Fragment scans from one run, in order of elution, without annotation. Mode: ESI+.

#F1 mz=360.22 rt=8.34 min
major, 20-100%	342.134; 343.145
minor, 0-20%	299.168; 300.283; 313.945; 314.785; 316.059; 324.118; 328.052; 332.081

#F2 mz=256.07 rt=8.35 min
major, 20-100%	148.062; 148.954; 149.969; 162.101; 163.128; 163.982; 237.150; 238.061; 239.003
minor, 0-20%	130.039

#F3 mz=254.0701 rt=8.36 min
major, 20-100%	129.967; 148.011; 149.007; 161.997; 163.092; 236.045; 236.938
minor, 0-20%	88.003; 130.912; 171.180

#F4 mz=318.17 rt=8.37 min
major, 20-100%	300.133
minor, 0-20%	228.110; 254.161; 256.104; 258.145; 272.042; 274.200; 282.174; 290.278; 301.067

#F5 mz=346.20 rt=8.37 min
major, 20-100%	248.194; 302.098; 328.181; 329.030
minor, 0-20%	282.153; 284.331; 288.306; 300.191; 301.081; 331.334

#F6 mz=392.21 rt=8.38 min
major, 20-100%	346.184; 348.124; 374.077
minor, 0-20%	216.229; 223.164; 330.208; 347.199; 356.093; 362.304; 375.229

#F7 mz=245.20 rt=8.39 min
major, 20-100%	113.960; 186.091; 227.022; 228.093
minor, 0-20%	210.159; 230.150; 236.149

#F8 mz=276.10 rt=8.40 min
major, 20-100%	258.056
minor, 0-20%	190.246; 205.135; 230.096; 231.247; 232.233; 234.120; 248.148; 259.118; 261.146

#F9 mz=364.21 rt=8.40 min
major, 20-100%	318.262; 319.223; 332.237; 346.114; 347.203
minor, 0-20%	301.147; 320.192; 328.199; 336.219; 345.240

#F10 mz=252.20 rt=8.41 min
major, 20-100%	234.057; 235.092
minor, 0-20%	192.052; 192.928; 194.130; 206.166; 208.178; 210.016; 221.886; 223.887

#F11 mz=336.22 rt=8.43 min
major, 20-100%	318.112; 319.109
minor, 0-20%	232.122; 272.130; 290.059; 291.269; 292.059; 300.139; 301.123; 336.224

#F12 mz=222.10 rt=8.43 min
major, 20-100%	148.013; 204.114
minor, 0-20%	87.961; 115.921; 129.970; 152.030; 179.170; 180.056; 193.240; 205.127

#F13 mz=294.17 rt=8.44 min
major, 20-100%	276.123
minor, 0-20%	262.125; 277.052; 284.795

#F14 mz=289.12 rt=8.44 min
major, 20-100%	271.058
minor, 0-20%	228.094; 242.244; 243.152; 245.045; 247.155; 253.025; 258.228; 261.127; 270.091

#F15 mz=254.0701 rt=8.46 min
major, 20-100%	130.002; 147.935; 161.996; 236.075
minor, 0-20%	87.937; 114.060; 164.080; 170.044; 194.094; 235.217

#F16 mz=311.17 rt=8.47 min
major, 20-100%	163.003; 265.170; 293.088
minor, 0-20%	247.137; 251.204; 266.878; 275.138; 279.137; 288.002; 294.002

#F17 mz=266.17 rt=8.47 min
major, 20-100%	248.104
minor, 0-20%	206.122; 220.097; 222.129; 245.036; 249.144

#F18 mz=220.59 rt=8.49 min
major, 20-100%	202.007; 203.049
minor, 0-20%	146.019; 160.954; 174.974; 176.176; 177.093; 192.042; 192.987; 197.120

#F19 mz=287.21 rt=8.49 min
major, 20-100%	257.210; 269.146
minor, 0-20%	251.094; 270.144

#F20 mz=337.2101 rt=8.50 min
major, 20-100%	319.035; 320.281
minor, 0-20%	198.109; 273.290; 278.078; 291.231; 292.329; 293.136; 301.047; 304.983

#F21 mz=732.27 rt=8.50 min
major, 20-100%	688.265; 696.095; 708.976; 714.083; 714.893
minor, 0-20%	476.391; 547.741; 686.278; 689.356; 702.057

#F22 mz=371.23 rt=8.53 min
major, 20-100%	133.042; 177.081; 283.109; 327.180; 352.217; 353.008; 354.128
minor, 0-20%	220.966; 265.082; 326.042

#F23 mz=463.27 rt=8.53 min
major, 20-100%	444.204; 445.090; 446.069; 454.067
minor, 0-20%	418.187; 419.059; 427.159; 428.310; 432.361; 454.693

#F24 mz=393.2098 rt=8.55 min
major, 20-100%	374.988; 376.210
minor, 0-20%	207.979; 316.172; 331.201; 347.223; 348.146; 349.201; 350.101; 357.162

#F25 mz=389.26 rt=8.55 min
major, 20-100%	371.110; 372.189
minor, 0-20%	343.244; 344.218; 353.005; 354.235; 358.978

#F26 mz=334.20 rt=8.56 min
major, 20-100%	288.033; 316.152; 317.154
minor, 0-20%	204.191; 244.075; 260.231; 270.282; 272.238; 290.275; 298.240

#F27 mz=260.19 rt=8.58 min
major, 20-100%	156.085; 218.095; 242.128
minor, 0-20%	201.052; 213.978; 216.123; 243.135

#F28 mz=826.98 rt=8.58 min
major, 20-100%	550.486; 623.159; 695.312; 801.567; 808.248; 809.202
minor, 0-20%	381.317; 415.489; 737.220; 786.561

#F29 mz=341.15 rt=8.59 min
major, 20-100%	99.961; 296.143; 323.119
minor, 0-20%	228.046; 267.190; 295.089; 297.273; 309.205; 324.081; 325.072

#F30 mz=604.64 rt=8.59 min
major, 20-100%	569.146; 586.105; 587.088; 595.893
minor, 0-20%	484.359; 487.278; 560.102; 560.617; 577.632; 587.710

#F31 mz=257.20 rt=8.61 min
major, 20-100%	156.101; 198.068; 239.085
minor, 0-20%	83.888; 144.084; 240.125

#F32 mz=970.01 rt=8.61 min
major, 20-100%	399.849; 440.265; 480.005; 551.221; 699.280; 785.664; 823.694; 951.167; 952.342; 960.756

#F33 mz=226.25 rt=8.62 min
major, 20-100%	180.146; 208.031
minor, 0-20%	136.965; 149.932; 166.165; 181.821; 184.079; 194.244; 198.049; 209.010

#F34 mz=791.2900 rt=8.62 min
major, 20-100%	521.151; 529.195; 536.557; 645.099; 710.750; 711.386; 759.504; 773.040; 773.561; 774.215

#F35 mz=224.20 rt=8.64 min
major, 20-100%	128.063; 130.090
minor, 0-20%	206.004

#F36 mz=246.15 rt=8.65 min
major, 20-100%	215.053
minor, 0-20%	199.975; 228.071

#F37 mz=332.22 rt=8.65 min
major, 20-100%	286.169; 288.217; 314.139; 315.081
minor, 0-20%	270.100; 272.100; 274.314; 287.063; 289.198; 304.270

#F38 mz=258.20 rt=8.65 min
major, 20-100%	156.085; 157.149; 198.090; 199.151; 239.181; 240.147
minor, 0-20%	83.923; 114.048; 144.058; 241.099

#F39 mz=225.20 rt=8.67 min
major, 20-100%	128.007; 129.012; 130.072; 131.047; 207.070
minor, 0-20%	197.161; 208.075

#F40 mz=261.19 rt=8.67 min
major, 20-100%	156.109; 157.056; 219.045; 243.047
minor, 0-20%	204.077; 215.113; 217.168; 218.089; 244.192

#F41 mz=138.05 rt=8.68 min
major, 20-100%	57.933; 91.933; 96.036; 96.998; 109.974

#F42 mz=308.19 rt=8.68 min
major, 20-100%	290.152
minor, 0-20%	230.001; 252.182; 261.014; 262.197; 264.217; 272.214; 277.097; 280.146; 291.108

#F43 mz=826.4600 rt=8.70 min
major, 20-100%	411.153; 605.261; 614.264; 623.265; 808.127
minor, 0-20%	622.695; 722.218; 783.240; 789.930

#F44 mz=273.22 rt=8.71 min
major, 20-100%	100.048; 227.140; 255.171; 256.174
minor, 0-20%	214.169; 217.079; 229.218; 230.196; 242.182; 258.245

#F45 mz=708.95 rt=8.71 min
major, 20-100%	601.296; 664.163; 665.348; 690.224; 691.102
minor, 0-20%	564.424; 597.631; 678.207; 687.768; 699.765

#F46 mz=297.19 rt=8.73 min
major, 20-100%	236.161; 237.147; 279.057
minor, 0-20%	251.054; 278.158; 280.058

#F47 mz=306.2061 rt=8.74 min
major, 20-100%	260.228; 262.177; 288.015; 289.035
minor, 0-20%	232.174; 244.126; 247.181; 248.173; 274.190; 287.091

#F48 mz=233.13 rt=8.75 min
major, 20-100%	215.085
minor, 0-20%	173.096; 201.058; 203.099; 205.004; 215.952

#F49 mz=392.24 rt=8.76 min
major, 20-100%	334.207; 374.080
minor, 0-20%	348.203; 356.070; 375.048

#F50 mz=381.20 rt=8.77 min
major, 20-100%	363.100
minor, 0-20%	307.079; 335.149; 335.960; 337.122; 338.047; 345.124; 346.027; 364.280; 372.299

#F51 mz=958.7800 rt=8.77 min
major, 20-100%	346.828; 520.590; 690.987; 762.364; 841.257; 870.090; 905.058; 926.499; 940.191
minor, 0-20%	664.945

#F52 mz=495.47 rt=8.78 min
major, 20-100%	459.090; 476.966; 478.183
minor, 0-20%	386.206; 389.381; 420.290; 452.436; 460.150; 473.680; 477.497

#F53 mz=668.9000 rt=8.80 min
major, 20-100%	650.178; 651.213
minor, 0-20%	406.792; 520.213; 583.828; 606.389; 624.243; 630.683; 633.131; 652.160

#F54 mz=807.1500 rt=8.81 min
major, 20-100%	413.415; 762.530; 763.269; 770.972; 788.138; 789.296; 790.276
minor, 0-20%	260.170; 387.278; 414.277

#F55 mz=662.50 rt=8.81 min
major, 20-100%	627.129; 644.092; 645.078
minor, 0-20%	317.073; 474.304; 590.173; 609.096; 619.361; 626.233; 652.728

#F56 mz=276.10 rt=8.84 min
major, 20-100%	258.134
minor, 0-20%	203.158; 216.142; 230.164; 231.205; 232.169; 240.187; 257.154; 259.211; 261.111

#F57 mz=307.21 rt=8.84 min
major, 20-100%	189.004; 190.145; 248.057; 261.088; 288.273; 289.074; 290.126
minor, 0-20%	99.936; 171.078; 207.186

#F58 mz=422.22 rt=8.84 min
major, 20-100%	386.228; 404.090
minor, 0-20%	192.096; 368.041; 376.095; 377.214; 387.065; 390.244; 403.161; 404.992

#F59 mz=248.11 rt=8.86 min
major, 20-100%	230.085
minor, 0-20%	229.085

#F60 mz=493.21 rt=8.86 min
major, 20-100%	229.040; 247.027; 475.199
minor, 0-20%	448.910; 458.263; 474.433; 476.408; 484.428

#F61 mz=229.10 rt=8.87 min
major, 20-100%	98.987; 167.963; 169.081; 186.014; 201.162; 211.002
minor, 0-20%	151.060; 167.077; 186.997; 212.012

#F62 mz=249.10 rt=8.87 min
major, 20-100%	230.983
minor, 0-20%	229.087; 230.125

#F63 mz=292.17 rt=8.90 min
major, 20-100%	246.121; 247.020; 274.153; 275.134
minor, 0-20%	248.240; 250.141; 260.313; 264.124; 273.146; 282.912

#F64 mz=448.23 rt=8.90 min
major, 20-100%	220.143; 404.218; 412.305; 430.099; 431.037; 439.175
minor, 0-20%	394.937; 403.061; 417.332; 429.171

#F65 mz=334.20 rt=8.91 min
major, 20-100%	316.147
minor, 0-20%	272.174; 274.030; 288.177; 288.952; 290.214; 298.123; 306.161; 316.992

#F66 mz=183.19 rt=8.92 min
major, 20-100%	101.011; 141.856; 165.011
minor, 0-20%	137.087; 139.080; 141.099; 151.088; 166.119

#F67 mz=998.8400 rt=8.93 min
major, 20-100%	602.254; 691.252; 917.996; 936.363; 944.110; 945.034; 954.250; 958.057; 980.356; 981.145

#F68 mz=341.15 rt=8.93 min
major, 20-100%	99.938; 296.097; 322.970
minor, 0-20%	242.184; 281.331; 295.288; 297.250; 306.241; 322.042; 323.878

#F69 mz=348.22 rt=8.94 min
major, 20-100%	302.142; 304.201; 330.131; 331.076
minor, 0-20%	274.192; 285.987; 288.122; 301.050; 305.187; 316.140

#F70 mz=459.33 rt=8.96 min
major, 20-100%	441.079; 442.120
minor, 0-20%	413.291; 414.156; 415.168; 416.150; 423.205; 424.232; 428.224; 440.332

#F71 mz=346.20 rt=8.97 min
major, 20-100%	300.269; 328.161; 329.170
minor, 0-20%	202.181; 216.050; 266.130; 272.118; 301.238; 302.102; 310.139

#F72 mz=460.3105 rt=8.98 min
major, 20-100%	415.186
minor, 0-20%	442.149; 443.116

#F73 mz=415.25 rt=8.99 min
major, 20-100%	133.031; 176.964; 327.171; 371.172; 397.126; 398.098
minor, 0-20%	221.059; 283.175; 309.014; 379.973

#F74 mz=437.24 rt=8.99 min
major, 20-100%	418.194; 419.085; 420.084
minor, 0-20%	293.202; 390.479; 392.187; 393.081; 401.071; 409.194; 427.903

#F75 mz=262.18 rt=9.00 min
major, 20-100%	216.107; 244.199
minor, 0-20%	147.043; 160.041; 168.154; 174.000; 193.172; 202.130; 220.132; 245.046

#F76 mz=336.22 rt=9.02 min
major, 20-100%	300.186; 318.191
minor, 0-20%	221.951; 272.105; 274.310; 289.120; 290.234; 292.147; 319.142; 327.152

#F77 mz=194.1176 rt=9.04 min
major, 20-100%	147.942; 175.952
minor, 0-20%	166.070

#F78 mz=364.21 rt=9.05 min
major, 20-100%	346.120; 347.159
minor, 0-20%	118.944; 306.294; 310.193; 318.050; 321.189; 328.054; 345.136; 354.932

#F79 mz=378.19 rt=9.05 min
major, 20-100%	360.135; 361.284
minor, 0-20%	290.352; 316.243; 332.305; 333.258; 334.101; 342.156; 359.288

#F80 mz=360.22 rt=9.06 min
major, 20-100%	314.152; 316.190; 324.035; 342.122; 343.059
minor, 0-20%	299.192; 300.230; 315.166; 331.179; 351.105

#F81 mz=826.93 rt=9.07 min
major, 20-100%	558.922; 697.500; 703.369; 718.803; 782.140; 783.287; 796.640; 808.085; 808.605; 809.293

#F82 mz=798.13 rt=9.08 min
major, 20-100%	779.904; 780.448; 789.239
minor, 0-20%	243.993; 468.048; 673.318; 704.362; 736.232; 744.725; 761.920

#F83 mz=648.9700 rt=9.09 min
major, 20-100%	605.249; 617.287; 630.240; 631.248; 639.923
minor, 0-20%	463.379; 473.718; 550.048; 603.191; 604.724

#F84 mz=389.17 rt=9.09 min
major, 20-100%	371.106; 372.018
minor, 0-20%	225.096; 330.261; 343.165; 344.198; 345.213; 353.145; 357.181; 380.102

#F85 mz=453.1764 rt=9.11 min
major, 20-100%	338.100; 408.188; 434.167; 435.137; 436.251
minor, 0-20%	321.251; 390.168; 407.137; 417.125; 425.359

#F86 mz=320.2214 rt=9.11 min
major, 20-100%	260.198; 302.122; 303.183; 320.223
minor, 0-20%	242.294; 258.177; 274.203; 276.210; 284.186; 285.031

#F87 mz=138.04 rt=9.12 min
major, 20-100%	96.028; 109.960; 119.949; 120.990
minor, 0-20%	95.130

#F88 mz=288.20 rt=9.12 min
major, 20-100%	150.063; 244.254; 270.035; 271.084
minor, 0-20%	199.065; 214.147; 229.124; 242.144; 243.051; 251.964

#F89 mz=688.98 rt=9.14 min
major, 20-100%	652.309; 670.203; 671.238
minor, 0-20%	338.149; 573.333; 601.462; 620.166; 635.459; 644.503; 652.826

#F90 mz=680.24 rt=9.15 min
major, 20-100%	495.267; 634.217; 636.165; 644.248; 661.305; 662.088
minor, 0-20%	536.782; 582.405; 616.518; 637.216

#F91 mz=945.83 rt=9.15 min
major, 20-100%	548.559; 630.979; 851.293; 892.008; 900.821; 913.197; 927.111; 930.387
minor, 0-20%	826.376; 906.036

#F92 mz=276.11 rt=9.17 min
major, 20-100%	258.144
minor, 0-20%	216.029; 217.207; 230.125; 232.171; 244.165; 248.129; 256.951; 259.248; 267.131

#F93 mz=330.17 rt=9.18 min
major, 20-100%	312.121
minor, 0-20%	270.173; 284.160; 286.148; 294.101; 313.022

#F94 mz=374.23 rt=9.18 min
major, 20-100%	330.242; 356.149; 357.091
minor, 0-20%	311.231; 312.226; 313.218; 328.181; 338.072; 355.289; 364.843

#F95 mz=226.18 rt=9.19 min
major, 20-100%	208.085
minor, 0-20%	180.007; 182.178; 209.190; 226.180

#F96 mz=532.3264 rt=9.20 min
major, 20-100%	370.358; 371.321; 400.348; 430.361; 514.308
minor, 0-20%	396.408; 431.383; 488.138; 513.709; 515.191

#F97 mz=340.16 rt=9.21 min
major, 20-100%	208.082; 250.176; 280.121; 322.124; 322.993
minor, 0-20%	251.048; 294.055; 295.164; 296.192; 304.125

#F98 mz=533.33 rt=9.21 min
major, 20-100%	370.332; 371.280; 401.266; 430.215; 431.346; 515.111; 516.217
minor, 0-20%	372.419; 400.325; 497.217

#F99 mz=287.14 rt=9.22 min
major, 20-100%	269.007; 270.034
minor, 0-20%	226.081; 240.980; 242.251; 243.129; 251.113; 259.213; 268.266; 278.691

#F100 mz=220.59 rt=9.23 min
major, 20-100%	177.061; 192.104; 201.943; 202.996; 204.092
minor, 0-20%	174.142; 175.052; 178.126; 191.185; 192.994

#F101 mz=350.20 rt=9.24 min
major, 20-100%	220.147; 306.177; 332.165; 333.133
minor, 0-20%	221.217; 288.223; 289.344; 304.127; 305.172; 314.111

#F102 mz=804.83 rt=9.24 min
major, 20-100%	297.129; 435.183; 528.178; 645.002; 743.095; 745.143; 773.684; 785.868; 786.543; 787.298

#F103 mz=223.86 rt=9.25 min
major, 20-100%	177.059; 204.983; 206.064
minor, 0-20%	128.088; 130.062; 150.045; 178.201; 180.065; 181.062; 195.128

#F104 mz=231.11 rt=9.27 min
major, 20-100%	187.154; 213.151; 216.020; 231.108
minor, 0-20%	171.042; 172.109; 185.025; 203.172; 204.022

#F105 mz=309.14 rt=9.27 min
major, 20-100%	180.131; 263.072; 290.222; 291.039
minor, 0-20%	246.139; 248.269; 249.159; 263.932; 265.197; 292.166

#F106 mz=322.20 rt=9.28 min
major, 20-100%	304.165
minor, 0-20%	192.191; 196.048; 233.022; 236.120; 262.178; 278.160; 294.102; 305.280; 312.907

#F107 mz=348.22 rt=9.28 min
major, 20-100%	304.203; 316.088; 330.138; 331.068
minor, 0-20%	270.284; 274.062; 286.094; 302.189; 305.264; 313.305

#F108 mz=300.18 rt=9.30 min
major, 20-100%	282.003; 283.261
minor, 0-20%	211.198; 240.113; 254.993; 255.982; 257.189; 265.144; 281.228; 285.108

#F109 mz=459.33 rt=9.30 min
major, 20-100%	441.102; 442.139
minor, 0-20%	412.997; 413.923; 423.061; 424.272; 427.084; 440.066; 449.669; 450.521

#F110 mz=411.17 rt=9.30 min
major, 20-100%	367.269; 392.221; 393.085; 394.338
minor, 0-20%	348.115; 349.029; 350.180; 351.118; 365.048; 375.136

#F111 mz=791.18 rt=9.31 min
major, 20-100%	395.200; 468.224; 689.209; 729.471; 747.247; 755.178; 773.145; 774.172; 781.464; 782.767

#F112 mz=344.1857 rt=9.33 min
major, 20-100%	148.078; 326.117
minor, 0-20%	242.997; 284.209; 298.235; 300.245; 327.180

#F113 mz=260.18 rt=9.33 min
major, 20-100%	111.073; 156.036; 188.238; 200.977; 242.074; 243.143
minor, 0-20%	99.092; 215.121; 218.273; 241.269

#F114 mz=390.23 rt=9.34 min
major, 20-100%	372.116; 373.040
minor, 0-20%	304.106; 326.367; 330.075; 332.258; 342.276; 344.207; 346.141; 355.242

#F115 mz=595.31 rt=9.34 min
major, 20-100%	576.579; 577.236; 578.165
minor, 0-20%	440.188; 533.254; 550.569; 558.978; 559.479; 560.308; 587.043

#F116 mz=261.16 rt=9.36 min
major, 20-100%	243.083; 261.159
minor, 0-20%	175.130; 188.140; 201.162; 217.239; 218.052; 219.047; 233.255; 251.879

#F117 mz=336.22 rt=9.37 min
major, 20-100%	318.108
minor, 0-20%	272.167; 276.277; 290.263; 292.168; 300.233; 304.184; 317.288; 319.002

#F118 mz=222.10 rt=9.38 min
major, 20-100%	148.048; 180.158; 203.950; 222.103
minor, 0-20%	116.024; 130.031; 162.080; 176.958; 178.090; 190.225

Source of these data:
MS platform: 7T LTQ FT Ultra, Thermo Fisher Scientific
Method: reverse phase LC, positive ESI, FT-ICR
Run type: pooled QC
Dataset: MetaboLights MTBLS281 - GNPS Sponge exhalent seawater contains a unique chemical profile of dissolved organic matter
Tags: Coral reef sea water
Accession: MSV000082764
